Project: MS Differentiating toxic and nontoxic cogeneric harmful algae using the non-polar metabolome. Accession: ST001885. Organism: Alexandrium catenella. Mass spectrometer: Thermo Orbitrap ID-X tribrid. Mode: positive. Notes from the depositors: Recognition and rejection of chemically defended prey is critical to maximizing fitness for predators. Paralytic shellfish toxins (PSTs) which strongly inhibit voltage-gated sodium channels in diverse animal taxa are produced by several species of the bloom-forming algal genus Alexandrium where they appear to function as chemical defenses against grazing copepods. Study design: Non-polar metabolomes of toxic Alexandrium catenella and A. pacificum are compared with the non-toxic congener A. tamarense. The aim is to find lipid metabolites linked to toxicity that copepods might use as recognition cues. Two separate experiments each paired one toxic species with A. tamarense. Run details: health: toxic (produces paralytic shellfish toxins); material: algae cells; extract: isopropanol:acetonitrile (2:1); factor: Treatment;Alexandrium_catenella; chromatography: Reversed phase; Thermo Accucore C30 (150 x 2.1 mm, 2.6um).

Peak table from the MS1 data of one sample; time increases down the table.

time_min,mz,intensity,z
0.73,170.066,4.2e6,1
0.73,223.989,2.3e6,-
0.73,242.000,1.9e6,1
0.73,284.047,1.4e6,1
0.73,265.016,1.2e6,1
0.73,245.113,1.0e6,-
0.73,261.031,7.6e5,1
0.73,225.987,7.3e5,-
0.73,224.990,6.5e5,-
0.73,252.144,5.0e5,-
0.73,243.000,5.0e5,-
0.73,337.969,5.0e5,-
0.74,254.987,1.5e6,1
0.74,521.336,1.5e6,-
0.74,274.018,1.4e6,-
0.74,680.425,1.1e6,2
0.74,702.438,9.2e5,2
0.74,263.989,8.5e5,-
0.74,231.971,8.4e5,-
0.74,636.900,7.6e5,-
0.74,276.015,7.3e5,-
0.74,265.986,7.1e5,-
0.74,246.955,6.9e5,-
0.74,259.129,6.8e5,-
0.74,152.036,6.7e5,-
0.74,244.958,6.7e5,-
0.74,190.056,6.5e5,-
0.74,160.037,5.8e5,-
0.74,157.058,5.6e5,-
0.74,171.067,4.7e5,-
0.74,233.968,3.8e5,-
0.75,347.145,3.4e6,1
0.75,180.102,2.5e6,1
0.75,174.149,1.3e6,-
0.75,658.411,1.1e6,2
0.75,592.372,1.0e6,2
0.75,202.180,9.0e5,-
0.75,724.451,7.3e5,2
0.75,181.108,6.4e5,-
0.75,746.464,6.3e5,2
0.75,467.301,5.8e5,2
0.75,548.346,5.6e5,2
0.75,193.089,5.5e5,-
0.75,166.086,4.3e5,-
0.75,768.477,4.1e5,2
0.76,213.091,2.9e6,1
0.76,153.034,2.8e6,1
0.76,171.044,2.5e6,1
0.76,184.032,2.4e6,-
0.76,784.490,2.4e6,1
0.76,437.236,2.0e6,1
0.76,525.288,1.7e6,1
0.76,481.262,1.7e6,1
0.76,569.314,1.7e6,1
0.76,614.385,1.2e6,2
0.76,613.341,1.1e6,1
0.76,285.025,1.1e6,-
0.76,308.041,9.3e5,1
0.76,298.012,9.0e5,-
0.76,423.275,8.6e5,2
0.76,657.367,8.5e5,-
0.76,196.008,8.4e5,-
0.76,166.065,7.4e5,-
0.76,203.062,7.3e5,-
0.76,570.359,7.2e5,2
0.76,489.314,6.5e5,2
0.76,701.393,6.3e5,1
0.76,171.149,5.8e5,-
0.76,533.340,5.6e5,-
0.76,960.595,5.6e5,1
0.76,745.419,5.4e5,-
0.76,358.183,4.8e5,-
0.76,214.092,4.1e5,-
0.76,577.366,3.9e5,-
0.76,740.464,4.3e6,1
0.76,349.183,2.8e6,1
0.76,260.113,2.3e6,1
0.76,305.157,2.2e6,-
0.76,393.210,2.2e6,1
0.76,331.008,2.1e6,-
0.76,333.005,1.7e6,-
0.76,828.516,1.7e6,1
0.76,245.067,1.5e6,-
0.76,636.398,1.2e6,1
0.76,415.254,1.1e6,1
0.76,261.131,1.1e6,-
0.76,872.542,1.1e6,1
0.76,267.014,1.0e6,1
0.76,445.288,7.6e5,2
0.76,916.569,6.4e5,1
0.76,511.327,5.6e5,2
0.76,335.002,5.4e5,-
0.76,324.973,4.2e5,-
0.76,221.021,4.2e5,-
0.76,210.992,4.1e5,-
0.76,231.049,4.0e5,-
0.76,671.383,4.0e5,-
0.76,585.288,3.9e5,-
0.77,341.037,4.0e6,1
0.77,371.228,3.5e6,1
0.77,313.105,3.0e6,-
0.77,352.066,2.2e6,1
0.77,407.225,1.8e6,1
0.77,842.532,1.7e6,1
0.77,451.251,1.7e6,-
0.77,453.845,1.6e6,-
0.77,379.249,1.3e6,-
0.77,495.278,1.1e6,-
0.77,409.183,8.7e5,-
0.77,539.304,7.8e5,-
0.77,365.157,7.3e5,-
0.77,583.330,6.4e5,-
0.77,459.280,6.2e5,-
0.77,701.494,5.5e5,-
0.77,217.105,5.2e5,-
0.77,407.028,4.9e5,-
0.77,256.175,4.4e5,-
0.77,541.262,4.4e5,-
0.77,497.236,4.4e5,-
0.77,599.304,3.9e5,-
0.78,321.137,3.0e6,1
0.78,798.506,2.5e6,1
0.78,239.149,2.3e6,1
0.78,363.199,2.1e6,-
0.78,169.110,1.8e6,-
0.78,332.129,1.4e6,1
0.78,319.173,1.3e6,-
0.78,408.270,1.0e6,-
0.78,886.558,9.9e5,1
0.78,195.123,9.6e5,-
0.78,467.225,9.3e5,1
0.78,465.046,8.8e5,-
0.78,401.262,7.8e5,-
0.78,241.079,7.5e5,-
0.78,430.283,6.6e5,2
0.78,328.233,6.4e5,-
0.78,240.082,5.8e5,-
0.78,555.278,5.2e5,-
0.78,452.296,5.0e5,-
0.78,455.017,4.8e5,-
0.78,930.584,4.7e5,-
0.79,385.243,2.9e6,1
0.79,253.165,2.1e6,-
0.79,386.275,1.9e6,1
0.79,379.173,1.8e6,-
0.79,423.199,1.7e6,1
0.79,242.139,1.5e6,-
0.79,429.269,1.2e6,-
0.79,386.257,1.0e6,-
0.79,372.259,8.3e5,-
0.79,205.066,7.6e5,-
0.79,173.449,7.4e5,-
0.79,340.259,7.0e5,-
0.79,279.170,6.3e5,-
0.79,172.097,6.3e5,-
0.79,474.327,4.9e5,-
0.79,518.353,4.4e5,-
0.79,1170.569,4.2e5,1
0.79,204.123,3.9e5,-
0.80,216.123,3.3e6,1
0.80,270.191,9.9e5,-
0.80,430.301,9.3e5,-
0.80,696.538,7.1e5,1
0.80,227.175,5.1e5,-
0.80,504.338,4.8e5,-
0.80,364.243,4.3e5,-
0.81,186.113,8.8e5,-
0.81,342.249,8.6e5,1
0.81,230.139,5.0e5,-
0.81,253.063,4.7e5,-
0.81,416.285,4.5e5,-
0.81,498.401,4.1e5,-
0.81,460.312,3.8e5,-
0.82,724.570,5.9e5,1
0.82,256.154,5.5e5,-
0.82,646.401,3.9e5,-
0.84,200.128,4.4e5,-
0.84,1796.585,3.9e5,2
0.85,239.103,1.8e6,1
0.85,284.161,1.8e6,1
0.85,207.076,1.6e6,1
0.85,256.129,9.5e5,-
0.85,251.185,6.3e5,-
0.86,344.207,5.4e5,-
0.86,326.207,5.0e5,-
0.86,175.050,4.3e5,-
0.87,387.166,2.4e6,1
0.87,432.224,1.6e6,1
0.87,474.271,8.3e5,1
0.87,309.227,8.0e5,1
0.87,488.287,6.7e5,1
0.87,356.243,5.3e5,-
0.87,417.223,5.0e5,1
0.87,239.128,4.3e5,-
0.87,284.186,4.1e5,-
0.87,1748.094,3.9e5,2
0.87,222.068,4.0e5,-
0.90,171.149,1.9e6,1
0.90,345.272,1.0e6,1
0.90,343.259,6.5e5,1
